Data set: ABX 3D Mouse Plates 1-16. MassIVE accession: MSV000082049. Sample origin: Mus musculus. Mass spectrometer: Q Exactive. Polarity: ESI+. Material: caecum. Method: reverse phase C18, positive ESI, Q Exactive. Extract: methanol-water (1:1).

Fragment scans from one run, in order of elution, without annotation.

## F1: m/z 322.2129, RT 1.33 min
70.0657 [31], 72.0812 [31], 84.0811 [24]
86.0967 [70], 110.0718 [22], 120.0814 [27]
129.1023 [11], 151.1233 [18], 175.1200 [28]
322.2161 [100]

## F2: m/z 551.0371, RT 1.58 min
96.9989 [4], 97.0638 [4], 120.0816 [4]
182.9395 [4], 238.0405 [6], 256.0509 [6]
264.0185 [78], 282.0293 [100], 417.8963 [6]
453.0625 [61]

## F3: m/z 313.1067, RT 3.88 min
211.0767 [14], 253.0865 [100], 313.1076 [72]

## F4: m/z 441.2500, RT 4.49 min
127.0002 [17], 177.0552 [7], 319.2253 [16]
337.2355 [89], 338.2400 [10], 355.2444 [10]
397.2576 [21], 441.2470 [100]

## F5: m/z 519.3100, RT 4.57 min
447.2937 [88], 448.2982 [10], 519.3147 [100]

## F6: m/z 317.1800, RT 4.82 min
56.9654 [20], 115.9790 [2], 128.9863 [4]
146.9959 [3], 171.0322 [2], 176.1066 [4]
190.0513 [2], 277.1121 [3], 295.7685 [2]
317.1791 [100]

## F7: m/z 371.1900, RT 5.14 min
240.0550 [8], 331.1373 [8], 333.1518 [25]
335.1673 [58], 347.1299 [9], 349.1439 [6]
353.1785 [100], 353.2489 [7], 354.1818 [13]
371.1876 [9]

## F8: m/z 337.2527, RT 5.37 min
95.0858 [13], 145.1016 [20], 209.1330 [30]
211.1486 [14], 227.1438 [23], 237.1643 [16]
255.1749 [28], 309.2578 [26], 319.2425 [47]
337.2572 [100]

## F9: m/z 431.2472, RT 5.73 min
375.1647 [11], 389.2082 [7], 395.2249 [15]
413.2372 [100], 414.2398 [11], 431.2478 [100]

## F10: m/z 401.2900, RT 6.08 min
115.0368 [42], 152.9484 [2], 401.2885 [100]

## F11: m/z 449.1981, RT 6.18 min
136.9316 [14], 154.9419 [44], 172.9527 [84]
190.9635 [26], 210.9679 [41], 228.9791 [46]
246.9895 [5], 393.1730 [9], 431.1894 [13]
449.1991 [100]

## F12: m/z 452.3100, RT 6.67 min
84.0810 [12], 115.0369 [8], 155.0107 [6]
280.3001 [100], 281.3034 [9], 298.3106 [46]
299.3141 [5], 378.2766 [6], 434.3041 [18]
452.3147 [16]

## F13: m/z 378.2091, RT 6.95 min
123.0442 [35], 333.1508 [9], 335.1669 [41]
337.1831 [100], 338.1854 [12], 353.1777 [6]
355.1936 [48], 361.2739 [17], 378.2101 [5]

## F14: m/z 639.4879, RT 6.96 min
321.2104 [41], 339.2214 [100], 340.2248 [9]
357.2320 [59], 358.2357 [5], 375.2431 [5]
639.4890 [7]

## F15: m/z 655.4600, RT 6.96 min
335.1670 [22], 336.1772 [13], 337.1830 [100]
338.1855 [8], 354.1949 [4], 355.1941 [51]
356.1970 [6]

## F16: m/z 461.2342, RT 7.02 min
58.0120 [5], 119.8960 [5], 136.9317 [9]
154.9420 [47], 172.9525 [100], 190.9634 [30]
201.2444 [5], 210.9694 [9], 443.2238 [21]
461.2353 [71]

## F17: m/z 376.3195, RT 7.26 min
123.0444 [20], 185.0615 [4], 195.9748 [3]
208.7542 [4], 376.3199 [100]

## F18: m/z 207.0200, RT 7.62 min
115.9643 [100], 116.9721 [5], 133.9749 [35]
165.1139 [6], 165.9915 [6], 184.0013 [9]
202.9407 [4]

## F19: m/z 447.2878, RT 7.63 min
98.9843 [29], 155.0107 [82], 168.9582 [9]
183.0421 [100], 186.9682 [31], 204.9794 [5]

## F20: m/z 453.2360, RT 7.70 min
62.9823 [45], 124.9380 [20], 156.9642 [32]
196.9957 [5], 421.2096 [73], 422.2118 [8]
453.2362 [100]

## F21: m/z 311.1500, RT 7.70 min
131.0004 [30], 143.0005 [23], 167.0369 [16]
170.9954 [21], 174.9905 [60], 181.0524 [16]
185.0111 [49], 189.0060 [100], 199.0266 [24]
203.0217 [45]

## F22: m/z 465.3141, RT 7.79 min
55.0088 [1], 59.0496 [4], 181.1222 [1]
183.0436 [2], 315.2301 [8], 340.9793 [2]
371.0362 [2], 465.3128 [100]

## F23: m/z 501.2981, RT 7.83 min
59.9483 [4], 69.0751 [5], 73.8965 [5]
115.9867 [6], 501.2986 [100]

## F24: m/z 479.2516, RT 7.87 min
62.9823 [53], 124.9377 [33], 156.9642 [45]
196.9954 [6], 315.2286 [6], 316.2316 [4]
447.2259 [85], 448.2297 [5], 479.2515 [100]

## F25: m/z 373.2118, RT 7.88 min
81.0701 [7], 85.1167 [5], 331.1736 [15]
332.1740 [9], 333.1760 [14], 373.2125 [100]

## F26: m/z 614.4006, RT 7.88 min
55.9350 [8], 90.9479 [7], 165.9716 [7]
275.0729 [16], 277.0887 [11], 278.0965 [12]
295.0990 [7], 332.1431 [10], 334.1594 [100]
335.1636 [12]

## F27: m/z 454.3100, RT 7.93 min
62.9822 [4], 156.9644 [2], 158.0343 [12]
165.0918 [6], 199.0735 [2], 319.2617 [19]
320.2630 [1], 421.2106 [5], 422.2144 [2]
454.3062 [100]

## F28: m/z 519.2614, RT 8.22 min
50.0672 [4], 55.0867 [4], 104.1070 [21]
385.0924 [5], 459.2478 [6], 519.2622 [100]

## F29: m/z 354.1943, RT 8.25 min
116.9721 [44], 116.9847 [35], 131.0004 [33]
158.9956 [36], 173.0112 [54], 174.9904 [100]
177.0062 [45], 189.0059 [87], 203.0215 [30]
331.1788 [33]

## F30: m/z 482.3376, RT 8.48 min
53.9893 [2], 186.0658 [4], 319.2616 [15]
482.3374 [100]
